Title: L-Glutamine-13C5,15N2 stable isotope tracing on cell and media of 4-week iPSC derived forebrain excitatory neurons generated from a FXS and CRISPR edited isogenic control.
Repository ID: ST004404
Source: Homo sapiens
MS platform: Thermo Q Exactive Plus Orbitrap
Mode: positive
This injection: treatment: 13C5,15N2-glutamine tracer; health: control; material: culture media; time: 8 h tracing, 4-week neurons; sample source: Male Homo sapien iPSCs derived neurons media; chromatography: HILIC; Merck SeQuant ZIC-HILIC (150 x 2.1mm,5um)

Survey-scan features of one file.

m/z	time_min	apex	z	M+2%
358.122	8.83	2.5e5	-	-
173.021	8.83	1.1e5	-	-
300.195	8.83	6.3e4	-	-
241.129	8.85	2.6e5	-	-
708.511	8.85	7.8e4	-	-
315.143	8.85	5.1e4	-	-
417.091	8.88	2.3e5	-	-
450.019	8.88	1.9e5	-	-
228.037	8.88	1.7e5	-	-
394.150	8.88	1.0e5	-	-
271.104	8.88	7.5e4	-	-
173.129	8.88	6.1e4	-	-
276.167	8.88	5.8e4	-	-
511.097	8.88	5.6e4	-	-
182.093	8.88	4.9e4	-	-
280.169	8.90	1.4e5	-	-
278.248	8.90	9.7e4	-	-
244.098	8.90	9.6e4	-	-
212.212	8.90	6.8e4	-	-
406.006	8.90	6.2e4	-	-
250.627	8.90	5.7e4	-	-
259.190	8.90	5.0e4	-	-
161.095	8.90	4.9e4	-	-
122.060	8.90	4.8e4	-	-
139.052	8.92	3.1e5	-	-
138.055	8.92	1.7e5	-	-
172.072	8.92	1.1e5	-	-
431.073	8.92	7.4e4	-	-
122.007	8.92	5.8e4	-	-
171.077	8.92	5.5e4	-	-
309.227	8.92	5.3e4	-	-
157.170	8.92	5.1e4	-	-
112.051	8.95	2.2e5	-	-
237.996	8.95	1.9e5	-	-
136.048	8.95	1.4e5	-	-
124.042	8.95	1.3e5	-	-
613.093	8.95	1.1e5	-	-
450.158	8.95	1.0e5	-	-
405.010	8.95	9.2e4	-	-
500.246	8.95	7.4e4	-	-
